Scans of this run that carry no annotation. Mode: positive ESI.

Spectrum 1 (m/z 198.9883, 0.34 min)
84.9598 <66> | 106.9924 <57> | 120.9535 <45> | 122.9699 <55> | 125.0024 <45> | 138.9643 <101> | 140.9618 <52> | 140.9799 <93> | 152.9518 <60> | 156.9757 <272>
158.9730 <131> | 158.9908 <108> | 168.9752 <181> | 170.9667 <95> | 174.9404 <42> | 174.9846 <999> | 175.9821 <42> | 176.9818 <438> | 184.9680 <78> | 188.9741 <64>
192.9924 <50> | 194.9925 <139>

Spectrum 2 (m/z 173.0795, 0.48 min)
79.0001 <103> | 84.9601 <999> | 88.9521 <208> | 97.0074 <252> | 102.9712 <290> | 104.0104 <91> | 106.9936 <139> | 116.9308 <129> | 120.9539 <159> | 124.9746 <222>
133.9786 <491> | 134.9409 <290> | 138.9593 <166> | 142.9853 <872> | 143.9857 <123> | 152.9556 <332> | 153.0018 <150> | 154.9542 <108> | 156.9642 <519> | 162.9782 <104>
170.9661 <344> | 171.0156 <197>

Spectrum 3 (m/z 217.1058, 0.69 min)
56.9675 <46> | 84.9602 <87> | 105.0378 <91> | 130.9355 <64> | 133.0787 <58> | 158.0777 <74> | 158.9292 <137> | 173.1089 <168> | 174.1070 <49> | 176.9392 <112>
178.9493 <52> | 179.0011 <70> | 180.9273 <48> | 194.9460 <123> | 197.0138 <74> | 198.0927 <82> | 198.9331 <116> | 200.9470 <192> | 212.9538 <55> | 215.0236 <203>
215.1298 <999> | 217.1056 <205>

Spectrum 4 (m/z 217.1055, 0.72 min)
84.9598 <89> | 105.0350 <65> | 108.0670 <43> | 109.0772 <39> | 130.9354 <48> | 133.0776 <144> | 157.0773 <39> | 158.0806 <73> | 158.9275 <57> | 173.1093 <226>
174.1040 <82> | 176.9376 <79> | 178.9512 <39> | 193.9480 <66> | 194.9482 <137> | 197.0139 <138> | 198.9340 <75> | 200.9485 <201> | 208.9287 <41> | 215.0239 <145>
215.1306 <999> | 217.1050 <205>

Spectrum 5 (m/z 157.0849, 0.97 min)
63.0033 <55> | 78.9988 <183> | 88.9835 <45> | 97.0077 <262> | 103.9973 <78> | 106.9672 <51> | 106.9930 <174> | 115.9680 <94> | 124.9752 <211> | 125.0029 <222>
133.9799 <839> | 134.9443 <71> | 134.9801 <61> | 134.9971 <63> | 138.9595 <62> | 142.9861 <999> | 143.9857 <73> | 152.9541 <147>

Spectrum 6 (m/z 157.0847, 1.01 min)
78.9980 <157> | 88.9820 <60> | 97.0098 <216> | 97.9588 <52> | 103.9943 <90> | 106.9655 <85> | 106.9928 <249> | 115.9725 <58> | 124.9773 <173> | 125.0025 <210>
133.9800 <566> | 134.9445 <57> | 134.9821 <162> | 138.9646 <83> | 142.9855 <999> | 143.9814 <61> | 151.9889 <74> | 152.9526 <85>

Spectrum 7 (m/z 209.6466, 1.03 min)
84.9609 <160> | 102.9706 <56> | 105.0351 <35> | 106.9645 <40> | 120.9533 <31> | 124.9755 <86> | 133.9809 <294> | 138.9647 <135> | 142.9861 <522> | 156.9758 <244>
158.9693 <77> | 158.9923 <84> | 163.9659 <50> | 166.9603 <48> | 170.9641 <43> | 172.9688 <84> | 174.9863 <999> | 176.9831 <149> | 184.9702 <322> | 186.9662 <42>
194.9093 <74> | 194.9940 <31>

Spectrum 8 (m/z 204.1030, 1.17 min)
84.9606 <69> | 138.9634 <90> | 142.9836 <39> | 148.0766 <96> | 156.9758 <146> | 158.9907 <85> | 163.9660 <50> | 164.9794 <53> | 166.9615 <81> | 172.9688 <140>
173.9331 <40> | 174.9854 <552> | 175.9857 <42> | 176.1087 <999> | 177.1152 <53> | 182.9827 <51> | 184.9693 <227> | 186.9718 <41> | 193.9462 <56> | 200.9486 <108>
202.0848 <40> | 204.1043 <239>

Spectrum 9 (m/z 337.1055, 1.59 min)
230.9315 <57> | 258.8964 <51> | 260.9155 <77> | 269.9224 <68> | 276.9049 <216> | 290.9006 <292> | 294.8741 <49> | 294.9195 <999> | 295.9180 <191> | 296.9187 <123>
297.9000 <119> | 299.9057 <101> | 300.9030 <50> | 304.8952 <52> | 306.9013 <86> | 308.9091 <413> | 310.8943 <53> | 312.9299 <632> | 313.9295 <92> | 314.9285 <94>
331.2148 <127> | 337.1050 <518>

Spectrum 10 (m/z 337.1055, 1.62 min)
258.8978 <95> | 260.9211 <59> | 267.9138 <77> | 269.9186 <113> | 272.8876 <71> | 276.9097 <256> | 286.9345 <67> | 290.9053 <212> | 294.9194 <999> | 295.9213 <148>
296.9164 <75> | 297.9018 <82> | 299.9012 <246> | 306.9043 <85> | 308.9075 <296> | 309.9076 <71> | 312.9291 <792> | 313.9267 <106> | 314.9282 <82> | 317.9371 <105>
331.2171 <198> | 337.1070 <412>

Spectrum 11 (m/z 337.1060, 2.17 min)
189.1164 <93> | 216.1040 <106> | 234.1150 <121> | 248.1330 <118> | 258.9020 <82> | 262.1446 <503> | 263.1493 <91> | 269.9218 <122> | 276.9098 <204> | 290.9006 <215>
294.9209 <999> | 295.9205 <151> | 299.9009 <137> | 306.9016 <84> | 308.9083 <474> | 309.9072 <86> | 310.9136 <87> | 312.9298 <819> | 313.9264 <167> | 317.9320 <81>
331.2192 <190> | 337.1052 <449>

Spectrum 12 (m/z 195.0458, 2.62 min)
92.0487 <71> | 93.0583 <63> | 107.0499 <189> | 108.0448 <85> | 120.9540 <32> | 135.0462 <328> | 138.9647 <138> | 156.0139 <47> | 156.9730 <282> | 170.9663 <46>
172.9723 <51> | 174.9836 <999> | 180.0440 <94> | 188.9751 <30> | 192.9819 <146>

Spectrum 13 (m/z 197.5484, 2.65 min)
92.0511 <173> | 93.0584 <140> | 97.9375 <101> | 106.9938 <78> | 107.0623 <110> | 108.0452 <358> | 125.0030 <109> | 132.0565 <81> | 138.9639 <117> | 140.9607 <62>
156.0122 <116> | 156.9733 <292> | 158.9695 <102> | 171.9873 <147> | 174.9836 <999> | 175.9801 <78> | 176.9819 <410> | 180.0453 <374> | 182.0248 <114> | 189.9966 <168>
192.9853 <96> | 194.9922 <182>

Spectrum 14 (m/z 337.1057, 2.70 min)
156.0125 <180> | 251.9093 <55> | 271.0332 <63> | 276.9129 <327> | 278.9076 <66> | 281.8947 <57> | 286.9249 <79> | 290.8997 <226> | 294.8707 <67> | 294.9197 <921>
295.9183 <223> | 296.9190 <180> | 297.9009 <62> | 299.9037 <64> | 300.9023 <80> | 308.9113 <314> | 312.9302 <999> | 313.9309 <170> | 314.9298 <170> | 317.9368 <79>
331.2173 <104> | 337.1042 <590>

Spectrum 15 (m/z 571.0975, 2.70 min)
226.0261 <21> | 293.0148 <176> | 295.0144 <33> | 301.0739 <999> | 302.0769 <185> | 303.0720 <53>

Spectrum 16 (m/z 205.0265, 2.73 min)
92.0496 <220> | 93.0571 <78> | 97.9385 <211> | 107.0612 <148> | 108.0457 <401> | 112.9496 <88> | 115.9483 <68> | 124.0232 <95> | 130.9586 <84> | 132.0564 <148>
138.9657 <104> | 140.0187 <80> | 153.9763 <70> | 156.0133 <158> | 156.9753 <191> | 158.9909 <115> | 164.0310 <73> | 171.9861 <252> | 174.9862 <999> | 184.9717 <292>
189.9966 <363> | 200.9500 <71>

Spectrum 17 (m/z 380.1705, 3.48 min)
174.0930 <22> | 175.1004 <48> | 191.0957 <360> | 192.0983 <37> | 206.1187 <999> | 207.1217 <142> | 208.1264 <21> | 234.1148 <25> | 290.9050 <25> | 308.9097 <51>
313.2051 <31> | 320.1502 <37> | 329.8900 <38> | 331.2149 <94> | 332.8976 <27> | 354.8847 <23>

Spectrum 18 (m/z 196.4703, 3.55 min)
84.9591 <27> | 97.0070 <26> | 106.9933 <65> | 107.0517 <45> | 120.9536 <58> | 125.0027 <52> | 135.0423 <30> | 138.9614 <94> | 152.9530 <32> | 156.9750 <284>
170.9658 <27> | 174.9370 <23> | 174.9839 <999> | 175.9780 <39> | 176.9827 <122> | 188.9751 <21> | 192.9852 <128> | 193.9903 <21> | 194.9415 <21>

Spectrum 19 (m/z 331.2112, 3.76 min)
149.0591 <44> | 193.9500 <35> | 269.9214 <85> | 290.8984 <99> | 292.8922 <35> | 297.9010 <46> | 299.9033 <97> | 300.8976 <37> | 308.9053 <82> | 329.1976 <246>
331.2097 <999>

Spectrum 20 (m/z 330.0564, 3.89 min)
92.0515 <393> | 108.0453 <616> | 127.0492 <133> | 140.0181 <138> | 154.0618 <247> | 156.0122 <589> | 156.0783 <999> | 157.0838 <118> | 170.0577 <141> | 177.0539 <116>
212.0355 <142> | 214.0864 <144> | 218.0250 <146> | 230.0458 <280> | 245.1045 <133> | 248.0593 <247> | 250.0095 <223> | 269.9210 <103> | 290.8966 <115> | 299.9051 <126>
311.0831 <417> | 324.0825 <123>

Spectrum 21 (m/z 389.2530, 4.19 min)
247.9388 <36> | 290.8993 <45> | 292.9012 <66> | 300.8981 <45> | 310.9181 <33> | 318.9028 <38> | 329.8981 <56> | 336.9149 <157> | 337.9137 <47> | 338.9142 <43>
341.8792 <34> | 346.9009 <62> | 350.8730 <34> | 352.8740 <36> | 354.9197 <35> | 359.8765 <45> | 364.9129 <105> | 368.8772 <84> | 370.8840 <70> | 382.9177 <46>
387.2406 <56> | 389.2522 <999>

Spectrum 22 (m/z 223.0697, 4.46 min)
84.9609 <132> | 134.9438 <64> | 138.9645 <94> | 140.9816 <50> | 152.9567 <72> | 156.9753 <275> | 158.9739 <139> | 170.9635 <68> | 172.9683 <66> | 174.9865 <999>
176.9799 <445> | 177.9808 <58> | 184.9715 <489> | 188.9724 <77> | 192.9940 <87> | 193.9464 <70> | 194.9938 <192> | 200.1100 <45>

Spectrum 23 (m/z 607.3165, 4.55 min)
233.1337 <129> | 234.1372 <26> | 278.1917 <999> | 279.1953 <236> | 280.1984 <27>

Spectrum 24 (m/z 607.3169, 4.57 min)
233.1336 <124> | 234.1373 <36> | 278.1913 <999> | 279.1950 <228> | 280.1987 <25>

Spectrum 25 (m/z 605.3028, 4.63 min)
233.1363 <144> | 278.1924 <999> | 279.1919 <340> | 514.7887 <51> | 566.8029 <67>

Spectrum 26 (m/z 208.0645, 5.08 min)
70.9815 <63> | 84.9603 <420> | 88.9920 <71> | 102.9703 <88> | 138.9633 <143> | 140.9793 <78> | 156.9766 <208> | 158.9903 <102> | 161.9565 <75> | 166.9615 <46>
170.9657 <57> | 174.9855 <999> | 175.9854 <49> | 176.9826 <92> | 179.9698 <43> | 184.1127 <482> | 184.9686 <394> | 185.1158 <61> | 186.9709 <41> | 200.9466 <41>

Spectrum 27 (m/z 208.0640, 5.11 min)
70.9789 <46> | 84.9607 <371> | 88.9905 <59> | 102.9701 <112> | 122.9719 <78> | 138.9651 <200> | 143.9988 <45> | 156.9764 <164> | 158.9908 <62> | 170.9640 <119>
172.9684 <70> | 174.9865 <999> | 175.9867 <62> | 176.9828 <59> | 179.9671 <53> | 184.1131 <459> | 184.9691 <281> | 185.1172 <73> | 186.9623 <42> | 192.9975 <46>
200.9506 <70> | 202.9850 <53>

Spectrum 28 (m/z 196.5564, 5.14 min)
70.9818 <92> | 106.9933 <35> | 107.0501 <46> | 125.0036 <60> | 135.0447 <52> | 138.9643 <85> | 156.0811 <35> | 156.9715 <232> | 158.9726 <57> | 170.9658 <39>
174.9819 <999> | 175.9807 <46> | 176.9819 <154> | 184.1138 <290> | 185.1174 <52> | 192.9618 <57> | 192.9856 <107> | 194.9939 <63>

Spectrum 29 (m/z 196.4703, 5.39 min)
97.0061 <53> | 106.9933 <55> | 107.0515 <134> | 135.0444 <222> | 138.9595 <89> | 156.9736 <214> | 170.9674 <79> | 174.9797 <999> | 175.9728 <55> | 176.9799 <112>
192.9837 <115>

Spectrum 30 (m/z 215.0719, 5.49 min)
56.9662 <26> | 84.9605 <38> | 84.9970 <37> | 103.0067 <119> | 121.0182 <76> | 139.0293 <48> | 154.0660 <20> | 156.0817 <57> | 168.0818 <25> | 184.1134 <999>
185.1164 <111> | 193.9475 <31> | 196.1146 <45> | 212.1085 <993> | 213.1116 <152>

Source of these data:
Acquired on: impact
Preparation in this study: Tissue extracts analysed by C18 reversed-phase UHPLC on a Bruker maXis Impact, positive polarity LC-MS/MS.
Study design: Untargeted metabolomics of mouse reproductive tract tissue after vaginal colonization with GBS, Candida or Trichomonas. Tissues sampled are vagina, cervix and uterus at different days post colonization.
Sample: material: standard mix; method: C18 RP-UHPLC positive maXis Impact; run type: standard
MassIVE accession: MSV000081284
